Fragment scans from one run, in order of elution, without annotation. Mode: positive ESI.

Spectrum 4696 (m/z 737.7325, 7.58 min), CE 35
737.7295,100
735.9522,6
735.8387,7
735.7283,6
735.6166,8
735.5048,4
735.3959,3
726.6146,4
726.5023,7
726.2797,7
726.1697,4
178.2914,4
129.1016,4
120.0803,3

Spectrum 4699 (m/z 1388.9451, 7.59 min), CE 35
1388.9510,70
1347.3640,34
1347.2205,56
1347.0754,55
1346.9327,89
1346.7819,82
1346.6378,28
1098.5985,25
1097.5948,36
292.1028,32
274.0918,100
204.0863,33
186.0757,25
126.0546,26

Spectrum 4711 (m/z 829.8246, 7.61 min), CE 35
829.8204,100
827.8203,5
827.6904,3
827.5691,5
827.4449,5
824.0683,3
817.4420,3
817.3168,4
817.1895,5
817.0648,6
816.9415,4
816.8143,3
129.1018,5
120.0804,3

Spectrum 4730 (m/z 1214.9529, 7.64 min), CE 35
1214.9514,38
1178.9419,20
1178.8170,20
1178.6923,27
1178.5671,32
1178.4398,22
1097.5950,20
292.1029,34
274.0919,100
217.0816,14
204.0863,33
186.0757,20
138.0546,19
126.0546,19

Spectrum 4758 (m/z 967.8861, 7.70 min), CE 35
967.8834,88
966.0085,33
965.8828,41
965.6323,30
965.5072,52
702.3410,30
416.2137,100
248.1237,36
213.1591,32
185.1645,61
178.2885,39
147.0760,39
136.0752,44
120.0803,55

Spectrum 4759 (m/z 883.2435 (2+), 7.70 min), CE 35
1013.5363,38
893.7269,39
887.3744,43
880.6586,38
878.1414,43
149.6303,47
149.6206,87
149.6103,100
149.6004,58
149.5910,37
136.0751,46
129.1017,73
120.0802,60
110.0708,81

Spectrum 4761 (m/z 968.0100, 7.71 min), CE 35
968.0092,82
966.0101,37
965.8828,42
965.7586,38
965.6320,74
965.5074,29
965.3796,29
416.2138,100
248.1237,41
213.1591,27
185.1645,56
147.0760,36
136.0752,40
120.0803,54

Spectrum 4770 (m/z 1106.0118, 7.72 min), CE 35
1106.0026,91
1101.4216,36
1095.4032,34
1075.8214,32
416.2126,84
274.0916,53
248.1231,37
149.6301,52
149.6199,84
149.6096,100
149.5995,50
138.0545,53
136.0754,35
120.0803,47

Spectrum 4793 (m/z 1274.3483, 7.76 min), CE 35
1274.3517,100
1272.4923,3
874.4880,4
761.4055,5
575.3043,3
462.2202,6
358.1723,5
230.1136,9
226.1187,3
141.6404,3
141.6244,4
141.6087,4
141.5928,4
129.1019,7

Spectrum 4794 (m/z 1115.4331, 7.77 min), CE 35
1115.4324,100
1097.0505,14
1096.9257,26
1096.7992,24
875.4902,15
874.4876,28
761.4039,29
575.3033,19
462.2192,33
358.1716,17
230.1134,21
148.0600,25
129.1018,19
120.0803,16

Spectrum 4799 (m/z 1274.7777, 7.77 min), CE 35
1274.7772,100
1272.6365,4
1272.1985,5
761.4022,6
575.3026,5
462.2188,7
358.1714,7
230.1133,9
226.1184,4
178.2909,6
141.6244,5
141.6086,4
141.5927,5
129.1019,8

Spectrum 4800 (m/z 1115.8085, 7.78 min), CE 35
1115.8054,100
1113.1792,33
1097.1741,31
1097.0468,40
1096.9218,33
875.4890,32
874.4851,56
761.4019,39
575.3022,41
462.2185,57
230.1132,36
178.2907,58
148.0599,45
129.1018,37

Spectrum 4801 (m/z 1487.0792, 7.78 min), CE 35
1487.0782,100
1484.2419,6
761.4053,5
469.2047,6
462.2200,6
358.1724,8
354.1773,6
230.1136,15
226.1188,8
165.2284,5
165.2100,6
165.1914,6
165.1729,5
129.1020,10

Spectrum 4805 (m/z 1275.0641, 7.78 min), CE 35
1275.0635,100
1272.6329,7
874.4842,8
761.4032,8
575.3026,9
462.2190,13
358.1716,11
230.1133,19
226.1185,10
141.6404,8
141.6244,9
141.6085,9
136.0753,7
129.1018,14

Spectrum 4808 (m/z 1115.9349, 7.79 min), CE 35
1115.9276,79
1113.3008,90
1113.0507,84
1097.2990,65
1097.0466,84
1096.9211,68
874.4857,70
761.4024,82
575.3018,66
462.2188,100
230.1131,66
178.2938,71
178.2836,90
148.0601,70

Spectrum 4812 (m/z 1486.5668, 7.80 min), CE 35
1486.5670,100
761.4033,5
729.2869,5
598.2472,4
575.3028,5
469.2030,5
462.2185,6
358.1714,7
354.1766,5
230.1133,14
226.1184,7
165.1911,5
165.1727,5
129.1019,9

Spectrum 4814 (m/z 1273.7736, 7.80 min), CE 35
1272.2012,41
1268.4869,47
1267.6586,100
1262.9525,55
1254.0577,43
1253.7675,43
575.3038,54
462.2187,45
358.1709,49
230.1131,79
178.2914,40
141.6725,43
141.6407,40
129.1019,96

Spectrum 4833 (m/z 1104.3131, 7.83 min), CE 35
1104.3130,100
1102.3160,13
1102.1854,12
1102.0642,7
1101.9326,9
1101.8154,12
702.3409,8
416.2137,38
398.2028,8
248.1237,14
178.2878,22
147.0761,11
136.0753,10
120.0804,12

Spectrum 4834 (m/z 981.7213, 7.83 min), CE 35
981.7253,100
980.0575,22
979.9473,22
979.8364,33
979.7216,38
979.6116,21
979.4996,27
979.3884,15
702.3421,16
416.2140,64
248.1238,22
147.0761,22
136.0753,23
120.0804,31

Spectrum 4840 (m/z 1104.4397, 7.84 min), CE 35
1104.4386,100
1102.3164,7
1102.1870,15
1102.0624,14
1101.9391,11
1101.8104,12
1099.4672,7
1077.7375,7
416.2133,33
398.2024,9
248.1234,12
178.2912,18
147.0760,12
120.0804,12

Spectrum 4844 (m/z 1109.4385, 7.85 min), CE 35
1109.4385,100
1107.3134,15
1107.1891,16
1107.0625,18
1106.9381,11
1106.8093,14
702.3414,12
416.2137,48
398.2028,10
248.1236,20
178.2915,9
147.0760,16
136.0752,15
120.0803,14

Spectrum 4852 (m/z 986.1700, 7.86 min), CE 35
986.1660,100
984.4971,26
984.3903,26
984.2761,35
984.1664,33
984.0508,27
983.8362,22
702.3406,20
416.2133,63
248.1238,25
178.2858,39
147.0760,22
136.0753,26
120.0804,34

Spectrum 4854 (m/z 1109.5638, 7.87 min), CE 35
1109.5645,100
1107.4333,14
1107.3099,25
1107.1865,16
1107.0620,23
1106.9392,23
1106.6870,15
702.3419,17
417.2170,13
416.2138,66
248.1237,21
147.0760,19
136.0753,19
120.0803,21

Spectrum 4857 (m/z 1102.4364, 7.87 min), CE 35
1102.4379,100
1100.1868,25
1100.0607,27
1099.9346,33
1099.8092,28
702.3414,20
440.2137,17
417.2167,19
416.2138,88
398.2030,17
248.1237,32
147.0760,31
136.0753,26
120.0804,31

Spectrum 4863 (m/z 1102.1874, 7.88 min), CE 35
1102.1857,100
1100.3129,14
1100.1837,17
1099.9373,22
1099.8093,25
1099.6835,19
702.3413,15
416.2138,63
398.2031,14
248.1237,24
178.2869,18
147.0760,21
136.0753,20
120.0803,24

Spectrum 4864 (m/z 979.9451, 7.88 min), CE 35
979.9429,100
978.1649,22
978.0533,29
977.9420,31
977.8311,40
977.7178,24
977.6082,18
702.3412,19
417.2172,15
416.2142,71
248.1242,27
147.0764,25
136.0757,28
120.0807,35

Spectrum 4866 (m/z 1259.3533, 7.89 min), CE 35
1259.3508,100
440.2138,6
417.2169,4
416.2142,21
398.2033,5
270.1449,4
248.1241,9
147.0764,4
139.9586,4
139.9429,5
139.9270,4
136.0756,4
129.1022,6
120.0807,5

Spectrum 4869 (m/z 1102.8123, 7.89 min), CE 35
1102.8076,26
1100.3069,31
1100.1832,22
1100.0577,30
1099.9316,44
702.3402,22
416.2136,100
248.1236,38
178.2890,58
147.0760,34
136.0753,31
129.1018,21
120.0804,34

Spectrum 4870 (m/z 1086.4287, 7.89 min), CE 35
1086.4299,100
1084.5547,18
1084.4240,30
1084.1863,22
1084.0555,40
1083.9301,31
1083.8052,23
1083.6836,20
288.1553,65
270.1444,16
169.0967,18
136.0753,20
129.1017,16
120.0804,25

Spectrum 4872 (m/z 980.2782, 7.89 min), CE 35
980.2796,54
978.1679,34
978.0551,49
977.9422,51
977.8329,39
977.7209,60
702.3408,33
440.2133,23
417.2162,22
416.2140,100
248.1238,38
147.0761,44
136.0753,45
120.0804,54

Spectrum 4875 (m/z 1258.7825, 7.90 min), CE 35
1256.9286,31
440.2134,30
417.2169,20
416.2136,100
398.2031,26
248.1236,44
178.2922,33
147.0759,20
139.9582,19
139.9423,22
139.9265,26
136.0751,18
129.1017,31
120.0803,24

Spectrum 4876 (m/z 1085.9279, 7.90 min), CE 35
1085.9264,100
1084.2999,23
1084.0569,41
1083.9302,28
1083.8022,34
1083.6702,28
1083.5457,16
440.2137,16
288.1551,79
270.1445,16
178.2860,37
169.0966,16
136.0753,32
120.0804,32

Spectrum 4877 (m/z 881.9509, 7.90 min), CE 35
881.9476,100
880.3490,28
880.2455,48
880.1490,29
880.0494,42
879.9498,23
878.7474,18
878.4558,21
416.2131,30
248.1236,19
178.2937,18
178.2837,24
136.0753,17
120.0804,29

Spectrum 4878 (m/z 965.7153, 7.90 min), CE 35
965.7142,57
964.1523,48
963.9306,31
963.8271,71
963.7171,39
963.6003,82
963.4920,44
963.3753,47
952.5991,35
288.1549,100
178.2930,52
178.2831,40
136.0752,36
120.0803,50

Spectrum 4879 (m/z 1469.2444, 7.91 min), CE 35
1469.2402,100
440.2140,8
417.2169,5
416.2142,24
398.2033,5
270.1448,5
248.1241,9
163.2663,5
163.2478,5
163.2294,4
147.0764,3
136.0756,3
129.1022,7
120.0807,3

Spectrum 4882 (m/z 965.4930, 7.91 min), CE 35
965.4856,61
963.9478,45
963.8257,30
963.7144,55
963.6008,58
963.4924,39
963.3768,64
962.2754,26
574.2820,33
288.1551,100
178.2947,29
178.2848,88
136.0753,38
120.0803,55

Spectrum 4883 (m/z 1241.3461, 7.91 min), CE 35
1241.3500,100
1239.0631,3
440.2144,6
288.1555,17
270.1447,4
178.2904,5
169.0968,6
141.1019,3
137.9258,4
137.9100,4
137.8942,4
136.0754,5
129.1019,5
120.0804,6

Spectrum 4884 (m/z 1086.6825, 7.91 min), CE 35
1086.6793,78
1084.6578,26
1084.2977,29
1084.1740,25
1084.0499,34
1083.9243,36
1032.5338,25
288.1551,100
270.1443,25
178.2898,52
169.0966,23
136.0753,45
120.0803,49

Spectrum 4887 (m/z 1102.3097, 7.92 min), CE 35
1102.3098,100
1100.1842,28
1100.0583,54
1099.9319,26
1099.8041,44
1099.5599,21
702.3408,31
440.2141,23
416.2131,93
248.1235,42
178.2898,70
147.0761,32
136.0751,32
120.0804,28

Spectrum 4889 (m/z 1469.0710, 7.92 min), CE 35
1469.0784,100
440.2140,13
417.2165,7
416.2139,29
398.2031,6
270.1444,6
248.1236,11
178.2917,6
163.2660,4
163.2476,6
163.2289,5
147.0760,4
129.1019,10
120.0803,5

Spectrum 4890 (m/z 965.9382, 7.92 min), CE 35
965.9355,73
963.7199,70
963.5980,60
963.3766,39
963.2556,31
962.5895,56
961.8560,31
952.7080,34
952.5947,33
947.9520,32
288.1550,100
178.2897,95
136.0752,48
120.0803,63

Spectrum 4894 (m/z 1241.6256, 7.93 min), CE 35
1241.6309,100
1239.8053,10
1239.0797,13
1238.8525,9
1237.3997,9
1230.2904,8
440.2125,14
288.1551,34
270.1446,10
169.0967,13
141.1018,9
136.0753,9
129.1018,12
120.0804,13

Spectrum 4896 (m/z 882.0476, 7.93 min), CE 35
882.0527,70
880.4566,30
880.2509,49
880.0564,53
879.5214,29
878.8365,31
870.4219,28
862.7096,30
829.1819,31
416.2139,49
178.2916,100
178.2817,34
136.0754,43
120.0803,52

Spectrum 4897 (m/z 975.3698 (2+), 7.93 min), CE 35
1020.4436,34
1012.9033,33
1011.7088,32
998.3423,34
996.0467,41
204.0860,46
149.6275,38
149.6174,57
149.6071,51
138.0545,77
136.0752,48
129.1018,95
120.0803,100
110.0708,49

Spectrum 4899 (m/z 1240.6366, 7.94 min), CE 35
1240.6234,100
1238.9054,17
1238.6354,17
1238.4740,17
1234.6206,15
1227.7780,15
1143.7476,17
440.2131,23
288.1550,43
178.2851,47
169.0966,19
137.9096,16
136.0753,16
129.1018,20

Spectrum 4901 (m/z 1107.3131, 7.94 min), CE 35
1107.3069,100
1105.4293,29
1104.8055,35
1101.0354,37
1085.3933,26
1080.8494,31
968.3302,25
416.2129,62
248.1234,24
178.2931,77
178.2832,65
138.0544,26
136.0751,29
120.0804,30

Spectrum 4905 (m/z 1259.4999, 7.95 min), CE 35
1259.4939,100
1257.4913,3
440.2134,5
417.2158,5
416.2133,18
398.2028,3
248.1235,9
178.2872,16
147.0759,3
139.9583,3
139.9425,3
136.0753,4
129.1017,6
120.0803,4

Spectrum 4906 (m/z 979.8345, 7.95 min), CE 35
979.8315,91
978.1692,29
978.0588,34
977.9390,21
977.8312,47
977.7172,36
977.6065,45
970.1893,21
416.2136,68
248.1235,29
178.2903,100
147.0761,24
136.0752,24
120.0803,37

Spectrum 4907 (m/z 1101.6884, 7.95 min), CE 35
1101.6825,57
1100.0536,21
1099.9343,24
1099.8069,30
1099.6790,35
937.2249,23
702.3416,21
440.2133,21
416.2135,100
398.2029,22
248.1235,38
147.0760,35
136.0753,28
120.0804,35

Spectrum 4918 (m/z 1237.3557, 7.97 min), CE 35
1237.3534,100
1235.4985,5
440.2133,8
422.2033,4
417.2165,4
416.2137,23
398.2030,6
270.1445,5
248.1237,10
147.0760,5
137.5141,4
136.0753,6
129.1019,7
120.0804,7

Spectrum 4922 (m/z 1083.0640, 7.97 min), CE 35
1083.0591,100
1081.1877,20
1080.9370,20
1080.8076,41
1080.6838,18
1080.5568,20
702.3403,16
440.2126,14
416.2132,72
248.1235,18
178.2903,34
147.0760,22
136.0753,25
120.0803,22

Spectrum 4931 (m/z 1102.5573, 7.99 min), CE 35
1102.5603,83
1100.1824,62
1085.4408,19
1070.9125,24
998.0274,19
947.4702,22
440.2144,20
416.2134,85
248.1236,40
178.2916,100
178.2817,26
147.0760,32
136.0752,29
120.0803,39

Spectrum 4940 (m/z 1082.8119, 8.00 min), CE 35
1082.8058,100
1081.2937,39
1080.9402,52
1080.4187,36
1078.5582,38
1062.5564,40
416.2131,96
366.1390,37
248.1233,36
178.2875,36
147.0760,38
138.0544,47
136.0751,41
120.0803,62

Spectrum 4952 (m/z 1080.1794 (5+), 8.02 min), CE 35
1150.2031,20
1075.7732,19
1065.4299,20
1065.0964,23
416.2132,39
398.2029,20
288.1551,34
274.0910,19
204.0862,23
178.2869,100
138.0545,37
136.0752,62
129.1018,42
120.0803,80

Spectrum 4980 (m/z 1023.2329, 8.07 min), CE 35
1020.8789,10
815.4270,12
703.3455,15
702.3426,39
684.3316,13
417.2176,20
416.2146,100
398.2036,20
270.1449,14
248.1242,42
147.0763,45
136.0755,43
130.0498,19
120.0806,48

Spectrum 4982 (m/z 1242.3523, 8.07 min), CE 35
1240.8103,14
1240.4336,13
1238.0804,13
815.4249,13
702.3420,24
417.2167,21
416.2136,100
398.2029,17
248.1236,32
178.2839,16
147.0760,27
136.0752,12
130.0494,12
120.0804,16

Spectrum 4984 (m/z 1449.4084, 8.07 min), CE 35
1447.7722,7
1446.5016,8
1445.7162,10
702.3417,14
544.2723,7
417.2166,19
416.2138,100
398.2034,13
270.1443,11
248.1238,27
178.2923,13
161.0436,7
161.0343,7
147.0760,14

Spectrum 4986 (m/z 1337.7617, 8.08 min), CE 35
1335.4786,11
1332.2292,10
702.3412,20
417.2168,19
416.2139,100
398.2032,14
270.1443,12
248.1236,31
148.6727,10
148.6642,11
148.6556,11
148.6471,14
148.6387,11
147.0760,18

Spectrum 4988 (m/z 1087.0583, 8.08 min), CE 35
1087.0530,82
1085.3680,28
1082.8281,18
703.3449,22
702.3404,49
417.2166,25
416.2134,100
248.1236,43
178.2942,34
178.2843,60
147.0761,38
136.0752,32
130.0495,19
120.0803,38

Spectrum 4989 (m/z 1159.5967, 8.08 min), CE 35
1159.6056,45
1157.7246,21
1157.4565,21
1156.8611,22
1156.6781,18
1156.4031,18
702.3395,45
417.2154,18
416.2130,100
248.1236,39
178.2905,73
147.0760,28
136.0752,18
120.0802,20

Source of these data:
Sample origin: Homo sapiens
MS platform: Thermo Orbitrap Fusion Lumos Tribrid
Clinical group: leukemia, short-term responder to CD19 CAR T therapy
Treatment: CD19 CAR T cell therapy
Material: bone marrow serum
Time: day 28 after CAR T infusion
Method: reversed-phase positive
Sample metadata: sample source: Bone marrow serum
Data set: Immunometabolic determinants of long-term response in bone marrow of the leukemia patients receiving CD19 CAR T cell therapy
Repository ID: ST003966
